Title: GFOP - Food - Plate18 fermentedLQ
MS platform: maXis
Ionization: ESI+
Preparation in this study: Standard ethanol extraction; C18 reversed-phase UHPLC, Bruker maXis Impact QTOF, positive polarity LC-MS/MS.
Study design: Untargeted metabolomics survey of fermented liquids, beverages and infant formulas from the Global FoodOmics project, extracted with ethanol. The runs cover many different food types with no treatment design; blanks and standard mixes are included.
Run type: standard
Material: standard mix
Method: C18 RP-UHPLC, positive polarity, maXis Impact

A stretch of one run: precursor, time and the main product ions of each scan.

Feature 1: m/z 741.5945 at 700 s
     Peak  Peak m/z     Abund
        1   319.222        99
        2   321.241       111
        3   601.479       246
        4   602.484       112
        5   738.001        87
        6   738.511       245
        7   739.011       180
        8   739.513       190
        9   739.590       223
       10   741.592       999

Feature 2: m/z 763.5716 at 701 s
     Peak  Peak m/z     Abund
        1   101.069        57
        2   307.262        64
        3   479.331       198
        4   507.331       171
        5   760.015        64
        6   760.525       281
        7   760.586        75
        8   761.026       187
        9   761.589       830
       10   763.575       999

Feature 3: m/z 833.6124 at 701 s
     Peak  Peak m/z     Abund
        1   307.262        43
        2   308.265        15
        3   551.360        72
        4   552.359        26
        5   829.671        19
        6   830.564        13
        7   830.665        37
        8   831.573        18
        9   831.625        22
       10   833.613       999

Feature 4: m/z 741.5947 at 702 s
     Peak  Peak m/z     Abund
        1   319.226        75
        2   321.240       167
        3   599.467       100
        4   601.487       243
        5   602.485        97
        6   738.512       186
        7   739.011       181
        8   739.511       153
        9   739.588       264
       10   741.595       999

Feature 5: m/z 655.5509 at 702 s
     Peak  Peak m/z     Abund
        1   589.487        19
        2   640.613        27
        3   652.552        41
        4   653.534       199
        5   655.550       999

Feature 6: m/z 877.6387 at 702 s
     Peak  Peak m/z     Abund
        1   307.264        42
        2   308.267        21
        3   595.386        40
        4   596.378        20
        5   733.552        19
        6   873.681        63
        7   874.685        83
        8   875.563        15
        9   875.680        39
       10   877.638       999

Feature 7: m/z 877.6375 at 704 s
     Peak  Peak m/z     Abund
        1   307.263        46
        2   453.320        20
        3   595.385        56
        4   596.386        23
        5   873.680        49
        6   874.571        14
        7   874.684        81
        8   875.596        19
        9   875.682        36
       10   877.639       999

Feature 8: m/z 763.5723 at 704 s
     Peak  Peak m/z     Abund
        1   101.071       143
        2   479.334       133
        3   480.340        41
        4   507.332       172
        5   508.333        55
        6   760.520       114
        7   761.034       100
        8   761.591       786
        9   762.025        51
       10   763.574       999

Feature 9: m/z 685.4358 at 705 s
     Peak  Peak m/z     Abund
        1   683.536         7
        2   685.436       999

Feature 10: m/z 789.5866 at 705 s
     Peak  Peak m/z     Abund
        1   124.087       137
        2   125.083        26
        3   130.159        98
        4   307.263        30
        5   507.332       159
        6   508.337        45
        7   551.330        20
        8   607.392        16
        9   787.625        16
       10   789.586       999

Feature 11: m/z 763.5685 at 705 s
     Peak  Peak m/z     Abund
        1   101.071       334
        2   479.334       119
        3   480.339        33
        4   507.331       201
        5   508.329        39
        6   760.524        85
        7   761.025        65
        8   761.592       565
        9   762.024        26
       10   763.571       999

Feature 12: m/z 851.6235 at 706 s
     Peak  Peak m/z     Abund
        1   307.264        36
        2   308.269        19
        3   595.380        46
        4   596.383        13
        5   848.071        36
        6   848.583        64
        7   849.089        56
        8   849.640       161
        9   850.091        29
       10   851.623       999

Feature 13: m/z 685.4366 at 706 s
     Peak  Peak m/z     Abund
        1   685.436       999

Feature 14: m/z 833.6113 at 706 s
     Peak  Peak m/z     Abund
        1   173.078        10
        2   307.263        25
        3   308.267         8
        4   355.070         8
        5   551.355       107
        6   552.360        32
        7   829.652        16
        8   830.656        42
        9   831.659        20
       10   833.612       999

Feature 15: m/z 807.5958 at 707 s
     Peak  Peak m/z     Abund
        1   307.263        20
        2   551.356       103
        3   552.361        42
        4   804.046        22
        5   804.557        54
        6   805.050        56
        7   805.566        58
        8   805.619       161
        9   806.061        19
       10   807.596       999

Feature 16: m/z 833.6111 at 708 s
     Peak  Peak m/z     Abund
        1   307.262        22
        2   355.067        21
        3   409.294        14
        4   551.356        87
        5   552.360        34
        6   689.535        10
        7   829.651        15
        8   830.654        39
        9   831.650        15
       10   833.612       999

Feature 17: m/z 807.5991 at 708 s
     Peak  Peak m/z     Abund
        1   307.264        36
        2   551.356        85
        3   552.357        32
        4   804.043        26
        5   804.551        85
        6   805.053        66
        7   805.563        65
        8   805.614        63
        9   806.053        25
       10   807.597       999

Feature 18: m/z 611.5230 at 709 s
     Peak  Peak m/z     Abund
        1   608.475        32
        2   608.534        25
        3   609.261        16
        4   609.340       236
        5   609.506       212
        6   611.523       999

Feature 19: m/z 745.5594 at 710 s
     Peak  Peak m/z     Abund
        1   307.262        21
        2   463.304       358
        3   464.309        78
        4   601.473        12
        5   602.483        33
        6   741.604        14
        7   742.601       102
        8   743.546        20
        9   743.601        45
       10   745.560       999

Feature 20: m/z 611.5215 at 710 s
     Peak  Peak m/z     Abund
        1   355.079        28
        2   608.528        62
        3   609.341       623
        4   609.508       731
        5   611.523       999

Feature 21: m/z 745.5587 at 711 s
     Peak  Peak m/z     Abund
        1   153.128        11
        2   307.259        15
        3   463.304       358
        4   464.305       108
        5   465.312        23
        6   602.486        19
        7   742.602        34
        8   743.521        20
        9   743.590        28
       10   745.560       999

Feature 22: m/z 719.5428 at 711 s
     Peak  Peak m/z     Abund
        1   463.304       368
        2   464.308        83
        3   551.328        26
        4   607.396        35
        5   716.490       102
        6   716.999       105
        7   717.517        84
        8   717.553        85
        9   718.000        40
       10   719.546       999

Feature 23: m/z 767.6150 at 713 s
     Peak  Peak m/z     Abund
        1   319.226        71
        2   321.242       178
        3   322.242        50
        4   469.365       109
        5   507.329        48
        6   601.480       210
        7   602.485        62
        8   764.574       219
        9   765.594       198
       10   767.616       999

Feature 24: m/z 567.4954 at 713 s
     Peak  Peak m/z     Abund
        1   310.313        13
        2   311.316        11
        3   564.606        19
        4   564.638        22
        5   565.485       116
        6   565.608        15
        7   565.648        13
        8   567.495       999

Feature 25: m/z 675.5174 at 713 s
     Peak  Peak m/z     Abund
        1   309.275       108
        2   419.276       390
        3   420.277       111
        4   495.264        39
        5   551.325        42
        6   671.963        52
        7   672.472       221
        8   672.969       162
        9   673.478       142
       10   675.519       999

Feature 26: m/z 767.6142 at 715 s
     Peak  Peak m/z     Abund
        1   307.263        24
        2   321.239       143
        3   322.245        26
        4   469.365        60
        5   601.479       140
        6   602.481        65
        7   764.573        29
        8   765.518        21
        9   765.598        52
       10   767.615       999

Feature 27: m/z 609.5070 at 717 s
     Peak  Peak m/z     Abund
        1   606.416        25
        2   606.515        35
        3   607.313        28
        4   607.526        96
        5   609.508       999

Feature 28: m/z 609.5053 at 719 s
     Peak  Peak m/z     Abund
        1   606.515       107
        2   606.694        44
        3   607.262        52
        4   607.317        45
        5   607.529       460
        6   609.506       999

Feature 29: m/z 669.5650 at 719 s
     Peak  Peak m/z     Abund
        1   283.259        14
        2   311.294        18
        3   666.516        13
        4   666.576        19
        5   667.401        31
        6   667.549        95
        7   669.566       999

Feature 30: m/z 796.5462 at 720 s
     Peak  Peak m/z     Abund
        1   133.083        48
        2   307.266       261
        3   308.267       103
        4   559.526        48
        5   793.495        46
        6   793.596        62
        7   794.536        65
        8   794.612        94
        9   795.036        46
       10   796.550       999
